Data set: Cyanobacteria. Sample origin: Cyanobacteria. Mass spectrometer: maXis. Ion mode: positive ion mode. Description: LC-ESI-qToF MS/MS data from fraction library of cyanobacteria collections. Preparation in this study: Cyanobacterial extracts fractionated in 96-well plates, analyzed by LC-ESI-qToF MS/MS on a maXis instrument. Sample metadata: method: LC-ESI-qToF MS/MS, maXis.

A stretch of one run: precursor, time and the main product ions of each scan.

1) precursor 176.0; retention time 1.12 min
90.5 (17), 98.0 (65), 99.5 (28), 100.1 (14), 101.0 (69), 107.0 (86), 108.0 (16), 108.5 (39), 116.0 (100), 117.0 (21), 117.5 (18), 125.0 (17), 137.0 (50), 137.5 (14), 146.0 (88), 147.0 (29), 157.0 (15), 157.5 (13)

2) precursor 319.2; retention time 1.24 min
70.0 (6), 133.0 (7), 135.0 (8), 137.0 (7), 163.0 (100), 164.0 (11), 179.5 (8), 181.0 (18), 199.0 (10), 204.0 (11), 220.0 (8), 241.0 (77), 242.0 (8), 243.0 (14), 259.0 (8), 263.0 (7), 278.4 (7), 319.2 (14)

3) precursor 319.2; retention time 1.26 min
53.6 (9), 118.9 (9), 163.0 (100), 164.0 (10), 165.0 (20), 165.0 (7), 181.0 (29), 195.1 (7), 196.9 (7), 199.0 (9), 205.0 (7), 222.5 (7), 241.0 (74), 242.0 (9), 259.0 (7), 268.9 (7), 274.9 (8), 319.2 (12)

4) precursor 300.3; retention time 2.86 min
140.1 (8), 171.1 (5), 194.0 (5), 200.9 (4), 208.9 (4), 214.5 (5), 235.2 (4), 239.0 (7), 240.3 (4), 241.0 (4), 257.2 (13), 258.0 (6), 263.7 (6), 275.3 (4), 278.9 (4), 284.2 (4), 293.0 (5), 300.3 (100)

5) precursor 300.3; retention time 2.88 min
140.1 (15), 171.1 (10), 197.0 (7), 204.0 (6), 210.1 (6), 215.0 (6), 219.1 (6), 219.2 (6), 220.1 (6), 241.0 (7), 242.0 (7), 244.7 (6), 257.2 (19), 258.3 (8), 264.2 (7), 266.0 (6), 276.2 (6), 300.3 (100)

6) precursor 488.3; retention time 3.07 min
298.4 (3), 310.2 (3), 323.2 (4), 331.6 (3), 360.1 (5), 378.9 (3), 395.4 (3), 404.8 (4), 407.9 (3), 413.3 (12), 414.3 (5), 433.6 (3), 444.3 (4), 455.1 (4), 466.3 (3), 470.3 (5), 471.3 (6), 488.3 (100)

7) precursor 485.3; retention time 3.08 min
134.0 (24), 155.0 (25), 183.1 (25), 288.9 (28), 305.1 (29), 319.2 (38), 338.2 (24), 412.3 (43), 413.3 (24), 414.3 (37), 430.3 (35), 449.1 (24), 449.3 (25), 463.1 (26), 466.3 (27), 470.3 (100), 470.7 (25), 485.3 (24)

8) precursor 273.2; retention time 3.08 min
158.6 (14), 173.0 (12), 197.1 (15), 209.6 (12), 212.1 (13), 212.6 (12), 221.6 (12), 222.1 (12), 234.7 (14), 243.6 (30), 244.1 (13), 252.6 (77), 253.1 (22), 261.6 (100), 261.8 (15), 262.1 (27), 271.1 (30), 273.1 (35)

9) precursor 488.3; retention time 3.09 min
130.7 (5), 177.1 (3), 193.5 (4), 215.2 (4), 234.8 (3), 316.0 (3), 410.8 (3), 413.3 (20), 414.3 (6), 415.3 (3), 431.3 (6), 436.2 (3), 452.3 (4), 469.2 (3), 470.3 (4), 485.2 (4), 486.6 (4), 488.3 (100)

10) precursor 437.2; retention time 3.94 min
176.1 (3), 190.0 (3), 264.0 (3), 279.0 (3), 282.3 (3), 288.9 (3), 299.4 (3), 313.2 (3), 331.2 (3), 368.9 (3), 369.4 (3), 376.8 (3), 377.2 (3), 389.2 (3), 416.9 (3), 435.3 (3), 437.1 (3), 437.2 (100)

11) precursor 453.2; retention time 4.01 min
163.9 (2), 234.9 (2), 259.4 (2), 289.0 (2), 323.0 (2), 336.8 (2), 339.5 (2), 341.2 (2), 342.9 (1), 351.9 (2), 362.9 (2), 376.9 (2), 395.9 (2), 397.9 (2), 406.8 (2), 450.2 (2), 453.2 (100), 453.3 (4)

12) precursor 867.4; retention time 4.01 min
52.7 (3), 301.2 (3), 423.0 (3), 437.2 (5), 453.2 (100), 454.1 (3), 454.2 (20), 455.2 (13), 485.8 (3), 586.1 (3), 587.9 (4), 606.4 (3), 725.0 (3), 751.7 (3), 792.7 (3), 805.0 (3), 819.5 (3), 832.6 (3)

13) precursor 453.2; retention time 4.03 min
106.9 (2), 108.0 (2), 153.1 (2), 285.3 (3), 308.9 (2), 322.4 (3), 323.2 (2), 364.5 (2), 385.3 (2), 391.2 (2), 392.2 (2), 400.5 (3), 405.2 (2), 414.3 (3), 414.8 (2), 427.9 (2), 453.2 (100), 453.4 (2)

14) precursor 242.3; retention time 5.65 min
113.1 (8), 141.1 (6), 155.0 (6), 163.0 (7), 166.1 (10), 181.0 (6), 187.1 (7), 189.2 (8), 193.6 (9), 199.1 (10), 201.3 (5), 201.3 (6), 207.1 (6), 225.1 (8), 240.2 (7), 240.3 (5), 242.1 (5), 242.3 (100)

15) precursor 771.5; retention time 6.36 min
314.3 (7), 486.9 (7), 495.5 (7), 503.5 (7), 516.3 (9), 637.1 (7), 640.2 (7), 647.8 (8), 672.9 (8), 678.0 (6), 681.7 (11), 693.9 (8), 696.7 (8), 699.2 (6), 705.9 (9), 710.0 (9), 771.5 (100), 771.6 (7)

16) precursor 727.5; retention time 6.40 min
155.1 (4), 183.0 (4), 248.2 (4), 263.1 (3), 448.1 (3), 453.9 (3), 479.7 (4), 533.9 (4), 551.0 (3), 557.8 (5), 618.4 (3), 640.2 (4), 640.8 (3), 641.4 (4), 643.3 (4), 711.6 (4), 727.5 (100)

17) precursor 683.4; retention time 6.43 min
95.1 (4), 243.1 (3), 313.2 (3), 344.9 (4), 347.2 (3), 372.9 (3), 414.3 (3), 480.8 (3), 520.7 (3), 534.3 (4), 542.8 (3), 563.8 (3), 572.9 (3), 636.8 (4), 675.7 (3), 683.3 (3), 683.4 (100), 683.6 (7)

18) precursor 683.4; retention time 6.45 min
48.6 (2), 122.1 (2), 224.1 (2), 243.1 (2), 315.2 (2), 363.1 (2), 417.8 (2), 423.8 (2), 460.9 (2), 480.9 (2), 489.5 (2), 549.0 (2), 568.4 (2), 597.3 (3), 662.5 (2), 683.2 (2), 683.2 (2), 683.4 (100)

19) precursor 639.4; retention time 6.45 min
159.0 (5), 184.1 (4), 199.0 (4), 245.1 (6), 259.1 (5), 271.1 (5), 274.2 (5), 293.2 (5), 375.2 (4), 393.2 (5), 526.8 (5), 554.3 (5), 567.7 (5), 571.8 (5), 586.8 (5), 591.8 (4), 639.2 (4), 639.4 (100)

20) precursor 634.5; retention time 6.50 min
159.0 (49), 226.9 (47), 247.2 (61), 273.2 (58), 291.2 (48), 306.2 (46), 362.9 (43), 430.9 (44), 464.8 (48), 498.9 (46), 516.8 (45), 531.8 (46), 539.8 (48), 573.4 (58), 590.8 (42), 611.0 (41), 632.7 (41), 634.4 (100)

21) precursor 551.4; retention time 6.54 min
142.1 (3), 159.6 (4), 171.1 (6), 199.1 (4), 200.1 (4), 211.2 (4), 287.1 (4), 325.2 (3), 379.2 (3), 414.9 (4), 441.3 (5), 465.2 (6), 466.2 (3), 468.0 (3), 472.5 (3), 517.4 (4), 551.0 (3), 551.4 (100)

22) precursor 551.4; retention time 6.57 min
142.1 (2), 157.1 (3), 186.1 (4), 199.1 (2), 215.1 (2), 215.1 (3), 259.0 (2), 259.1 (2), 276.1 (2), 303.1 (2), 317.5 (2), 376.9 (2), 423.9 (2), 425.2 (4), 465.2 (4), 505.5 (3), 548.3 (2), 551.4 (100)

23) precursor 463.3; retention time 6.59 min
111.2 (5), 179.1 (7), 229.1 (7), 240.2 (6), 243.0 (6), 337.2 (5), 338.2 (9), 353.3 (6), 365.1 (5), 377.2 (5), 382.8 (5), 386.9 (5), 391.2 (5), 403.8 (5), 404.8 (6), 406.1 (5), 419.8 (5), 463.3 (100)

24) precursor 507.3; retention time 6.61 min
127.0 (2), 155.1 (2), 183.1 (2), 200.1 (2), 319.2 (2), 328.9 (2), 348.0 (2), 382.9 (2), 383.2 (2), 404.1 (2), 406.2 (2), 421.2 (2), 446.9 (2), 450.9 (2), 455.0 (2), 505.3 (2), 507.3 (100), 507.4 (2)

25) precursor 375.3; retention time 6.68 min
143.9 (7), 177.1 (7), 219.0 (10), 247.9 (9), 258.9 (9), 291.0 (8), 301.0 (8), 335.9 (9), 372.9 (7), 373.2 (16), 375.2 (100)

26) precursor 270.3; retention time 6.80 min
99.0 (4), 124.0 (4), 128.9 (3), 135.0 (4), 135.1 (5), 137.1 (4), 159.0 (4), 172.9 (4), 176.5 (4), 181.1 (4), 211.2 (4), 211.2 (4), 215.1 (4), 224.2 (3), 224.9 (3), 248.2 (4), 249.2 (4), 270.3 (100)

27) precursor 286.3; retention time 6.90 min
95.0 (5), 97.1 (6), 176.9 (7), 188.0 (7), 220.0 (6), 220.9 (15), 222.9 (9), 243.2 (7), 267.1 (7), 268.3 (7), 282.7 (10), 284.2 (6), 284.3 (8), 284.3 (5), 284.3 (11), 286.1 (6), 286.3 (100), 286.7 (6)

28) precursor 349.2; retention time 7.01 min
111.5 (11), 133.0 (9), 220.9 (7), 229.1 (9), 235.1 (11), 242.9 (6), 247.1 (9), 262.0 (7), 269.9 (13), 270.9 (8), 284.4 (10), 302.9 (7), 311.1 (7), 347.2 (13), 349.2 (100)

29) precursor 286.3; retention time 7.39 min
127.1 (6), 153.1 (5), 163.0 (6), 181.2 (7), 211.6 (5), 218.9 (5), 219.2 (5), 220.9 (6), 223.9 (6), 225.6 (6), 246.9 (5), 251.1 (7), 268.3 (7), 271.1 (5), 284.3 (9), 284.3 (25), 286.3 (100), 286.4 (6)

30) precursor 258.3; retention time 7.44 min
95.1 (7), 108.0 (9), 124.0 (7), 147.1 (7), 180.0 (7), 181.0 (7), 183.1 (7), 189.2 (7), 195.9 (8), 196.4 (8), 214.9 (9), 232.4 (8), 233.0 (9), 233.1 (8), 247.7 (8), 256.3 (14), 258.1 (8), 258.3 (100)

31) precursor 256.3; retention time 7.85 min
102.1 (5), 103.1 (4), 111.1 (4), 131.1 (4), 140.9 (5), 145.1 (4), 167.9 (5), 173.1 (4), 189.0 (5), 202.0 (4), 202.7 (4), 214.9 (5), 234.1 (6), 240.3 (5), 243.4 (4), 253.1 (5), 256.3 (100), 256.3 (5)

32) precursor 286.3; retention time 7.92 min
143.1 (5), 144.1 (5), 164.2 (5), 170.0 (7), 188.0 (5), 212.5 (6), 219.7 (9), 220.8 (6), 229.0 (6), 243.2 (4), 254.9 (5), 261.9 (4), 267.9 (5), 268.3 (10), 278.0 (6), 284.3 (13), 286.3 (100), 286.4 (4)

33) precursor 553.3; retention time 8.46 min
119.1 (5), 161.0 (5), 288.9 (5), 365.2 (6), 418.9 (4), 438.8 (5), 439.9 (5), 481.3 (5), 486.9 (5), 488.8 (4), 519.3 (6), 525.5 (5), 531.5 (5), 550.6 (5), 551.5 (7), 551.6 (10), 553.0 (5), 553.3 (100)

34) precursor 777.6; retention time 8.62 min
168.1 (4), 227.0 (6), 245.2 (3), 247.2 (4), 288.9 (3), 304.9 (3), 337.8 (3), 497.3 (10), 498.3 (5), 521.3 (13), 522.3 (4), 523.3 (4), 574.8 (4), 662.2 (3), 664.7 (3), 671.3 (4), 775.5 (8), 777.5 (100)

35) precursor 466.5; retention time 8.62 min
111.0 (7), 121.1 (7), 137.1 (6), 260.9 (7), 263.1 (7), 287.8 (5), 332.9 (5), 353.3 (6), 367.1 (6), 372.9 (6), 376.7 (5), 419.8 (5), 420.3 (7), 421.3 (9), 422.2 (6), 429.3 (6), 463.3 (7), 466.5 (100)

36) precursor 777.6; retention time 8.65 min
99.1 (3), 181.1 (3), 257.3 (3), 258.3 (4), 288.9 (4), 313.3 (4), 339.3 (4), 379.2 (3), 497.3 (26), 499.3 (3), 521.3 (17), 522.3 (9), 712.8 (4), 774.3 (4), 775.5 (5), 777.3 (4), 777.5 (100), 777.7 (4)

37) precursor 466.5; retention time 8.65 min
219.1 (5), 232.0 (6), 240.3 (5), 242.3 (14), 255.1 (6), 270.3 (6), 274.4 (5), 330.9 (6), 333.3 (5), 383.2 (5), 400.2 (6), 442.2 (6), 466.3 (6), 466.5 (100)

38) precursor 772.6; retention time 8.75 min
159.0 (31), 178.6 (26), 193.2 (25), 227.0 (57), 229.0 (30), 237.1 (31), 262.3 (25), 313.3 (76), 337.2 (24), 337.3 (36), 351.8 (29), 430.9 (53), 485.2 (31), 492.9 (37), 497.3 (74), 521.3 (100), 566.9 (32), 594.5 (27)

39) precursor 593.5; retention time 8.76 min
107.1 (8), 135.1 (9), 184.9 (9), 262.3 (9), 263.2 (15), 311.3 (10), 313.3 (100), 314.3 (34), 337.3 (44), 338.3 (25), 339.3 (8), 495.8 (8), 511.8 (9), 553.2 (10), 570.9 (8), 575.5 (41), 576.5 (21), 593.5 (9)

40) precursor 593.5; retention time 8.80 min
105.1 (11), 129.1 (9), 177.2 (10), 221.2 (8), 245.2 (11), 270.8 (9), 280.3 (10), 313.3 (100), 323.9 (10), 337.3 (64), 452.1 (8), 501.5 (9), 552.5 (8), 556.5 (9), 574.5 (11), 575.5 (25), 576.5 (21), 578.5 (9)

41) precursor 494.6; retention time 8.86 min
207.0 (6), 220.9 (10), 227.0 (10), 243.3 (7), 270.3 (9), 288.9 (14), 329.4 (7), 356.9 (8), 362.9 (6), 460.3 (9), 492.5 (7), 494.6 (100), 494.9 (9), 495.0 (4)

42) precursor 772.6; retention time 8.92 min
95.1 (15), 151.1 (13), 160.0 (16), 205.1 (18), 294.9 (14), 313.3 (28), 320.3 (17), 333.2 (17), 337.3 (29), 409.3 (15), 430.9 (14), 470.5 (14), 475.3 (14), 497.3 (100), 521.3 (43), 576.5 (24), 634.8 (15), 748.6 (13)

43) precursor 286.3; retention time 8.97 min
91.1 (7), 120.9 (6), 211.2 (6), 213.1 (6), 248.3 (5), 266.0 (6), 284.3 (7), 284.3 (9), 286.3 (100)

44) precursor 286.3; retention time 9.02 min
115.1 (7), 135.0 (6), 220.9 (12), 221.9 (5), 284.3 (100), 286.3 (100)

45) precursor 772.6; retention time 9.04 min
121.1 (19), 127.0 (23), 159.0 (21), 159.1 (24), 227.0 (53), 228.9 (22), 313.3 (39), 313.6 (29), 337.3 (25), 339.3 (19), 341.3 (19), 365.3 (21), 475.3 (21), 497.3 (100), 521.3 (31), 528.7 (19), 615.5 (19), 770.8 (21)

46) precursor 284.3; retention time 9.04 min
75.8 (4), 102.1 (3), 121.1 (4), 153.1 (4), 158.2 (5), 170.2 (3), 179.0 (3), 180.9 (3), 185.2 (3), 192.0 (4), 222.9 (3), 241.2 (5), 263.8 (3), 282.2 (3), 284.2 (4), 284.2 (3), 284.3 (100), 284.4 (3)

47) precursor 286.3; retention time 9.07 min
47.2 (6), 111.1 (6), 169.2 (7), 184.0 (6), 219.7 (7), 220.9 (5), 225.2 (7), 230.2 (6), 241.4 (6), 243.2 (4), 248.2 (5), 269.1 (6), 269.2 (5), 284.3 (52), 286.1 (4), 286.3 (7), 286.3 (100)

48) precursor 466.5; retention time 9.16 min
146.9 (4), 195.0 (5), 214.3 (4), 240.2 (5), 274.1 (5), 312.1 (3), 397.7 (5), 401.9 (3), 462.6 (5), 463.6 (3), 466.3 (4), 466.5 (100), 466.8 (4)

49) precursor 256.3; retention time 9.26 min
73.5 (2), 78.2 (2), 87.6 (2), 93.5 (1), 97.1 (2), 133.1 (2), 137.2 (2), 172.2 (2), 187.2 (2), 187.5 (2), 219.2 (2), 221.9 (2), 228.6 (1), 238.2 (2), 238.3 (3), 239.3 (2), 244.7 (2), 256.3 (100)

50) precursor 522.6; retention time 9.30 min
196.9 (5), 227.0 (4), 229.1 (4), 233.9 (4), 264.9 (5), 271.1 (4), 271.3 (4), 272.3 (4), 385.2 (8), 390.2 (4), 390.9 (4), 397.3 (4), 441.3 (4), 457.7 (3), 477.2 (4), 495.2 (4), 522.5 (5), 522.6 (100)

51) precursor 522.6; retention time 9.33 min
183.9 (4), 193.1 (5), 226.9 (6), 270.3 (5), 271.3 (5), 288.9 (4), 317.9 (6), 360.9 (5), 362.9 (5), 397.7 (4), 408.9 (4), 427.9 (5), 434.9 (4), 457.3 (6), 518.8 (5), 518.8 (9), 522.5 (7), 522.6 (100)

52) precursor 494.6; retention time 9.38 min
112.5 (6), 122.1 (6), 140.0 (7), 140.1 (5), 159.0 (6), 197.2 (6), 227.0 (9), 270.3 (6), 271.3 (5), 288.9 (14), 310.9 (6), 322.0 (6), 357.2 (6), 467.2 (5), 491.4 (5), 492.6 (5), 494.3 (6), 494.6 (100)

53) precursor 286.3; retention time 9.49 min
129.1 (5), 162.9 (5), 192.9 (6), 215.9 (6), 220.9 (5), 245.9 (5), 260.0 (8), 284.3 (14), 284.3 (3), 286.3 (100)

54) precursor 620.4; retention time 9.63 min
214.1 (11), 280.9 (9), 337.8 (10), 361.3 (11), 377.3 (10), 420.9 (11), 481.5 (9), 483.3 (11), 521.1 (10), 523.6 (9), 610.4 (11), 617.4 (17), 617.9 (11), 618.4 (13), 618.5 (11), 618.5 (14), 618.6 (10), 620.4 (100)

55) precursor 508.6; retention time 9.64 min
184.9 (16), 227.0 (11), 248.9 (12), 255.3 (14), 256.3 (11), 262.9 (11), 306.9 (9), 352.9 (9), 357.2 (10), 374.9 (11), 441.8 (9), 442.2 (9), 504.8 (12), 505.5 (9), 506.5 (9), 506.6 (10), 508.3 (12), 508.6 (100)

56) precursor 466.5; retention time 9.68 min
214.3 (3), 242.3 (2), 243.3 (2), 270.3 (2), 310.9 (2), 331.8 (2), 364.7 (2), 376.3 (3), 381.3 (2), 398.3 (2), 414.2 (2), 423.3 (2), 437.2 (2), 449.8 (3), 463.3 (2), 466.2 (2), 466.5 (100), 466.8 (2)

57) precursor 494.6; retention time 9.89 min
145.9 (2), 159.0 (4), 184.9 (2), 226.9 (5), 242.3 (2), 270.3 (3), 341.2 (2), 362.9 (2), 386.1 (2), 414.5 (2), 451.8 (3), 453.8 (2), 470.2 (2), 480.9 (2), 491.3 (2), 492.5 (5), 494.3 (4), 494.6 (100)

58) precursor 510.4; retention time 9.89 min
142.2 (8), 243.3 (7), 254.3 (7), 269.3 (7), 306.9 (14), 382.9 (7), 385.2 (7), 409.2 (8), 441.3 (7), 469.4 (7), 471.8 (8), 487.1 (7), 508.6 (100), 508.7 (7), 508.8 (9), 510.3 (43), 510.6 (34), 510.6 (20)

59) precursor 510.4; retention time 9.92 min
226.9 (9), 282.3 (7), 308.9 (8), 337.0 (7), 370.3 (7), 371.8 (8), 373.2 (9), 376.0 (9), 442.9 (7), 472.8 (7), 489.3 (9), 500.0 (8), 507.6 (7), 508.4 (11), 508.6 (100), 510.3 (12), 510.3 (39), 510.6 (12)

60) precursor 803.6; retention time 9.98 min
127.0 (6), 153.1 (6), 227.0 (17), 242.9 (6), 243.1 (9), 330.9 (7), 362.9 (6), 388.9 (6), 424.3 (8), 430.9 (14), 497.3 (17), 547.3 (12), 576.4 (6), 625.5 (7), 718.5 (6), 799.2 (6), 803.5 (8), 803.6 (100)

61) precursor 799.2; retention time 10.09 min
159.0 (54), 227.0 (100), 289.2 (76), 306.9 (53), 320.9 (53), 388.9 (67), 444.9 (64), 485.3 (49), 507.3 (46), 520.8 (60), 547.3 (48), 596.9 (49), 634.9 (45), 662.5 (48), 667.8 (51), 685.8 (49), 710.3 (54), 798.9 (47)

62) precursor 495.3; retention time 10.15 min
159.0 (1), 226.9 (5), 261.5 (1), 270.3 (1), 288.9 (2), 314.2 (1), 337.0 (1), 362.9 (3), 383.4 (1), 384.8 (1), 428.9 (1), 459.4 (1), 473.3 (2), 492.5 (2), 493.0 (2), 495.3 (100), 495.6 (26), 495.7 (1)

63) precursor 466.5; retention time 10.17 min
184.9 (2), 199.4 (2), 228.9 (2), 236.1 (2), 242.3 (4), 266.0 (2), 272.3 (2), 293.3 (2), 294.9 (2), 296.3 (2), 329.2 (2), 343.2 (2), 400.2 (2), 466.4 (2), 466.5 (2), 466.5 (100), 466.6 (3), 466.8 (2)

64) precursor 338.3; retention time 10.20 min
109.1 (6), 123.1 (7), 127.1 (5), 139.1 (5), 151.1 (6), 156.1 (12), 226.2 (5), 240.2 (6), 282.3 (10), 303.3 (12), 304.3 (7), 306.3 (6), 321.3 (35), 322.3 (8), 336.2 (6), 336.3 (5), 338.3 (6), 338.3 (100)

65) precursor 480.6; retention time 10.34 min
203.0 (5), 227.0 (6), 235.1 (6), 240.3 (5), 252.7 (5), 256.3 (6), 257.3 (4), 270.3 (4), 335.2 (6), 371.2 (4), 439.1 (6), 442.3 (6), 463.0 (5), 478.3 (4), 478.5 (4), 480.4 (6), 480.5 (6), 480.5 (100)

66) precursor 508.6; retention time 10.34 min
210.1 (8), 226.9 (6), 258.3 (7), 258.3 (7), 282.3 (11), 284.3 (6), 306.9 (11), 306.9 (8), 361.2 (6), 439.1 (6), 441.0 (6), 442.1 (8), 443.9 (8), 474.3 (6), 506.2 (7), 506.5 (8), 506.6 (18), 508.6 (100)

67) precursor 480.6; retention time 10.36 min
130.0 (6), 140.1 (4), 174.9 (7), 184.9 (7), 210.1 (7), 226.9 (7), 242.3 (7), 243.3 (6), 345.9 (9), 347.0 (5), 373.2 (5), 380.3 (7), 414.3 (6), 422.5 (6), 441.3 (5), 476.9 (5), 480.3 (5), 480.6 (100)

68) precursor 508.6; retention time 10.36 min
99.8 (7), 184.9 (9), 227.0 (9), 228.0 (7), 254.2 (7), 256.3 (8), 257.3 (7), 262.9 (8), 270.3 (8), 297.2 (9), 330.8 (9), 392.6 (8), 468.2 (7), 475.2 (7), 505.3 (7), 505.4 (10), 508.4 (7), 508.6 (100)

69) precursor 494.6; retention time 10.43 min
166.1 (2), 186.8 (2), 227.0 (6), 243.3 (2), 243.9 (2), 270.3 (2), 316.2 (2), 357.1 (3), 360.3 (2), 362.9 (2), 364.8 (2), 381.8 (2), 465.8 (2), 491.4 (2), 492.6 (6), 494.5 (3), 494.6 (100), 494.7 (2)

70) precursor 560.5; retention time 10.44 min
227.0 (42), 228.0 (41), 257.2 (47), 287.1 (41), 288.3 (47), 306.3 (52), 332.0 (50), 336.1 (66), 354.8 (59), 356.9 (51), 416.9 (53), 489.8 (51), 540.3 (50), 557.3 (50), 557.4 (61), 557.5 (44), 559.0 (46), 560.5 (100)

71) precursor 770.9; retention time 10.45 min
159.0 (22), 187.1 (12), 195.0 (10), 227.0 (100), 255.1 (10), 262.2 (11), 275.2 (10), 362.9 (21), 366.6 (11), 430.9 (49), 430.9 (9), 432.9 (11), 498.9 (54), 566.9 (18), 634.9 (11), 635.9 (10), 728.3 (10), 770.5 (17)

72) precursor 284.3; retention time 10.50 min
66.5 (4), 110.6 (4), 131.0 (5), 150.0 (4), 158.2 (4), 192.9 (3), 216.9 (3), 227.1 (4), 243.9 (5), 261.9 (5), 262.9 (3), 266.3 (5), 268.3 (3), 282.2 (4), 284.1 (4), 284.3 (100), 284.3 (14), 284.6 (4)

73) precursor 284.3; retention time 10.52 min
135.1 (5), 174.9 (3), 185.1 (3), 207.1 (3), 219.1 (5), 220.0 (4), 230.9 (3), 239.6 (4), 266.3 (3), 268.3 (3), 282.3 (3), 284.3 (100)

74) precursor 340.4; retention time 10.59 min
139.1 (4), 152.6 (3), 181.2 (5), 184.9 (4), 190.9 (4), 215.9 (3), 234.9 (5), 298.1 (3), 298.3 (4), 301.2 (3), 321.3 (3), 322.3 (5), 337.3 (3), 338.3 (4), 338.3 (7), 340.3 (3), 340.4 (100)
